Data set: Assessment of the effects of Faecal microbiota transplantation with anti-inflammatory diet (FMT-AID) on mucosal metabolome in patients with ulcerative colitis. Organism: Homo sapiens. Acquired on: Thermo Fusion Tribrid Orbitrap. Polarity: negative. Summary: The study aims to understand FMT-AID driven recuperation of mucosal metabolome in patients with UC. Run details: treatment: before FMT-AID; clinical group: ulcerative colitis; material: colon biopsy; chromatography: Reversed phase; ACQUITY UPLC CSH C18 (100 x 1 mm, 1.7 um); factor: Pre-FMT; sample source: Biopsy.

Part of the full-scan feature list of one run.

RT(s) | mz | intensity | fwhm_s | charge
486 | 217.1082 | 4.4e4 | 9 | -
486 | 316.9481 | 4.1e4 | 174 | -
486 | 468.2466 | 3.2e4 | 7 | -
486 | 91.0124 | 2.8e4 | 20 | -
486 | 194.9058 | 2.5e4 | 151 | -
486 | 922.5420 | 1.8e4 | 9 | -
486 | 125.0355 | 1.2e4 | 331 | -
486 | 445.2459 | 1.1e4 | 7 | -
486 | 534.3303 | 1.1e4 | 7 | -
486 | 452.9230 | 1.0e4 | 36 | -
486 | 236.0256 | 9.5e3 | 83 | -
486 | 259.1189 | 8.8e3 | 16 | -
488 | 175.0434 | 1.1e5 | 9 | -
488 | 828.4006 | 1.8e4 | 9 | -
488 | 685.3533 | 1.6e4 | 7 | -
488 | 204.9813 | 1.3e4 | 105 | -
488 | 260.9023 | 9.9e3 | 60 | -
488 | 300.9024 | 9.5e3 | 46 | -
488 | 390.8744 | 9.1e3 | 23 | -
488 | 238.9318 | 8.2e3 | 75 | -
488 | 179.0713 | 8.1e3 | 44 | -
490 | 487.2412 | 1.1e5 | 9 | -
490 | 261.1345 | 8.6e4 | 9 | -
490 | 303.1386 | 7.0e4 | 9 | -
490 | 659.7863 | 4.8e4 | 7 | 2
490 | 211.0547 | 4.7e4 | 14 | -
490 | 360.1302 | 4.4e4 | 7 | -
490 | 374.1758 | 3.8e4 | 7 | -
490 | 387.1663 | 2.3e4 | 9 | -
490 | 457.2307 | 1.3e4 | 7 | -
490 | 413.2407 | 1.2e4 | 7 | -
490 | 248.0777 | 9.4e3 | 235 | -
491 | 173.0819 | 9.9e4 | 12 | -
491 | 384.9356 | 1.6e4 | 78 | -
491 | 441.3085 | 1.4e4 | 7 | -
491 | 546.2938 | 1.3e4 | 12 | -
491 | 265.0719 | 1.1e4 | 11 | -
491 | 112.9878 | 1.0e4 | 9 | -
491 | 176.9521 | 9.5e3 | 12 | -
491 | 198.0407 | 9.2e3 | 11 | -
491 | 396.8913 | 9.2e3 | 34 | -
491 | 299.9193 | 8.2e3 | 34 | -
491 | 203.1290 | 8.2e3 | 9 | -
493 | 200.0929 | 4.8e4 | 20 | -
493 | 528.2678 | 2.0e4 | 7 | -
493 | 180.0158 | 1.3e4 | 133 | -
493 | 156.1029 | 1.2e4 | 16 | -
493 | 341.1245 | 8.3e3 | 7 | -
493 | 139.0399 | 7.3e3 | 32 | -
495 | 389.1245 | 5.3e4 | 12 | -
495 | 569.3674 | 3.1e4 | 7 | -
495 | 317.1145 | 1.8e4 | 16 | -
495 | 403.2339 | 1.7e4 | 9 | -
495 | 183.0047 | 1.2e4 | 18 | -
497 | 224.0121 | 7.5e4 | 5 | -
497 | 491.1927 | 5.6e4 | 5 | -
497 | 193.0589 | 4.8e4 | 9 | -
497 | 90.9941 | 4.4e4 | 46 | -
497 | 234.0773 | 3.4e4 | 14 | -
497 | 172.0154 | 1.0e4 | 78 | -
497 | 166.0145 | 8.7e3 | 35 | -
497 | 181.0142 | 8.5e3 | 64 | -
498 | 289.0388 | 1.2e5 | 9 | 1
498 | 471.0614 | 1.2e5 | 5 | 1
498 | 96.9599 | 1.2e5 | 55 | -
498 | 179.0350 | 1.1e5 | 12 | -
498 | 251.0095 | 9.2e4 | 9 | 1
498 | 390.9963 | 8.6e4 | 14 | 1
498 | 340.9815 | 6.6e4 | 12 | -
498 | 369.9996 | 4.7e4 | 9 | -
498 | 539.0491 | 4.4e4 | 7 | -
498 | 383.9789 | 3.8e4 | 7 | -
498 | 147.0087 | 3.5e4 | 7 | -
498 | 338.9812 | 3.3e4 | 9 | -
498 | 489.0341 | 2.9e4 | 5 | -
498 | 379.9845 | 2.7e4 | 9 | -
498 | 332.9687 | 2.5e4 | 9 | -
498 | 342.9770 | 2.4e4 | 11 | -
498 | 207.0301 | 2.3e4 | 18 | -
498 | 346.9843 | 2.3e4 | 9 | -
498 | 119.0501 | 2.2e4 | 11 | -
498 | 193.3457 | 2.2e4 | 5 | -
498 | 239.0563 | 2.1e4 | 9 | -
498 | 312.9801 | 2.0e4 | 5 | -
498 | 313.0002 | 2.0e4 | 7 | -
498 | 303.0270 | 1.9e4 | 7 | -
498 | 305.0646 | 1.9e4 | 14 | -
498 | 277.0122 | 1.9e4 | 9 | -
498 | 307.0314 | 1.7e4 | 7 | -
498 | 355.1037 | 1.7e4 | 16 | -
498 | 333.0459 | 1.6e4 | 11 | -
498 | 192.7551 | 1.6e4 | 9 | -
498 | 147.0451 | 1.5e4 | 11 | -
498 | 267.5458 | 1.4e4 | 107 | -
498 | 693.1185 | 1.4e4 | 7 | -
498 | 318.9970 | 1.4e4 | 12 | -
498 | 189.1135 | 1.4e4 | 12 | -
498 | 433.9615 | 1.3e4 | 7 | -
498 | 607.0366 | 1.3e4 | 11 | -
498 | 319.1302 | 1.3e4 | 11 | -
498 | 452.9670 | 1.1e4 | 11 | -
498 | 926.4286 | 9.8e3 | 9 | -
498 | 232.9319 | 7.4e3 | 20 | -
500 | 193.0574 | 1.1e5 | 9 | 1
500 | 193.0792 | 8.9e4 | 11 | -
500 | 193.0775 | 2.9e4 | 12 | -
500 | 321.9789 | 2.7e4 | 12 | -
500 | 376.1340 | 2.6e4 | 7 | -
500 | 231.1240 | 1.6e4 | 11 | -
500 | 359.1351 | 1.4e4 | 7 | -
500 | 354.2039 | 1.1e4 | 9 | -
500 | 246.0625 | 9.5e3 | 9 | -
502 | 193.0196 | 4.2e4 | 14 | -
502 | 515.2186 | 3.3e4 | 7 | -
502 | 432.1813 | 2.3e4 | 14 | -
502 | 197.0819 | 1.4e4 | 71 | -
502 | 455.3243 | 9.1e3 | 7 | -
504 | 209.0795 | 6.9e4 | 7 | -
504 | 222.0773 | 5.7e4 | 28 | 1
504 | 337.1230 | 4.7e4 | 7 | -
504 | 400.1914 | 4.2e4 | 9 | -
504 | 458.9837 | 3.1e4 | 16 | -
504 | 526.9712 | 1.5e4 | 14 | -
504 | 191.0351 | 1.0e4 | 7 | -
504 | 205.0118 | 7.3e3 | 12 | -
505 | 397.0132 | 4.8e4 | 16 | -
505 | 431.2290 | 2.5e4 | 11 | -
505 | 585.2531 | 1.5e4 | 19 | 2
505 | 277.0673 | 1.4e4 | 7 | -
505 | 116.9307 | 1.2e4 | 43 | -
505 | 199.0070 | 1.2e4 | 210 | -
505 | 115.9222 | 8.5e3 | 9 | -
505 | 93.0344 | 8.4e3 | 32 | -
507 | 171.1026 | 8.6e4 | 9 | -
507 | 243.1240 | 3.7e4 | 9 | -
507 | 452.1500 | 3.1e4 | 9 | -
507 | 237.1134 | 2.3e4 | 12 | -
507 | 465.0007 | 1.7e4 | 16 | -
507 | 836.3665 | 1.5e4 | 7 | -
507 | 112.9989 | 1.4e4 | 27 | -
509 | 232.5612 | 3.1e4 | 105 | -
509 | 211.0977 | 2.2e4 | 23 | -
509 | 381.1070 | 2.1e4 | 9 | -
509 | 203.1290 | 1.2e4 | 18 | -
509 | 207.0147 | 1.2e4 | 41 | -
509 | 617.7378 | 1.1e4 | 9 | -
509 | 266.5380 | 1.1e4 | 48 | -
509 | 251.0309 | 1.1e4 | 91 | -
509 | 295.1191 | 1.1e4 | 12 | -
509 | 529.2340 | 1.0e4 | 7 | -
509 | 247.0648 | 8.4e3 | 16 | -
511 | 385.6651 | 4.5e4 | 14 | 2
511 | 317.1509 | 4.5e4 | 12 | 1
511 | 91.0130 | 4.5e4 | 41 | -
511 | 245.1396 | 3.6e4 | 11 | -
511 | 227.1290 | 3.0e4 | 11 | -
511 | 200.1292 | 2.5e4 | 7 | -
511 | 254.0543 | 2.2e4 | 125 | -
511 | 244.9717 | 1.9e4 | 43 | -
511 | 301.1447 | 1.8e4 | 7 | -
511 | 289.1295 | 1.6e4 | 7 | -
511 | 443.2514 | 1.5e4 | 7 | -
511 | 558.2788 | 1.3e4 | 7 | -
511 | 92.0076 | 1.2e4 | 171 | -
511 | 239.0927 | 9.6e3 | 28 | -
513 | 794.3200 | 3.4e4 | 16 | 1
513 | 267.1240 | 2.7e4 | 9 | -
513 | 469.2096 | 2.1e4 | 9 | -
513 | 266.0180 | 1.5e4 | 112 | -
513 | 162.0560 | 1.5e4 | 9 | -
513 | 375.1662 | 1.3e4 | 11 | -
513 | 85.8152 | 9.1e3 | 9 | -
513 | 273.1710 | 8.6e3 | 11 | -
513 | 190.0510 | 8.5e3 | 34 | -
513 | 816.3019 | 7.8e3 | 7 | -
514 | 289.1658 | 3.4e4 | 12 | -
514 | 266.0362 | 3.3e4 | 124 | -
514 | 677.3412 | 2.8e4 | 5 | -
514 | 191.9463 | 2.1e4 | 53 | -
514 | 182.0751 | 1.9e4 | 333 | -
514 | 434.1758 | 1.7e4 | 11 | -
514 | 258.0205 | 1.6e4 | 85 | -
514 | 130.9288 | 1.1e4 | 51 | -
514 | 245.0490 | 1.1e4 | 94 | -
514 | 255.1240 | 1.0e4 | 50 | -
514 | 299.9244 | 8.4e3 | 73 | -
514 | 174.9605 | 8.2e3 | 46 | -
514 | 138.9874 | 8.0e3 | 34 | -
514 | 177.0556 | 7.8e3 | 14 | -
516 | 199.0976 | 6.2e4 | 11 | -
516 | 202.9971 | 5.1e4 | 123 | -
516 | 286.0948 | 3.5e4 | 9 | -
516 | 364.1252 | 3.2e4 | 165 | -
516 | 185.0819 | 3.2e4 | 50 | -
516 | 716.3631 | 2.8e4 | 7 | -
516 | 360.2394 | 2.6e4 | 11 | -
516 | 155.0713 | 1.6e4 | 69 | -
516 | 202.0722 | 1.2e4 | 236 | -
516 | 102.9486 | 1.0e4 | 69 | -
516 | 237.0617 | 9.7e3 | 92 | -
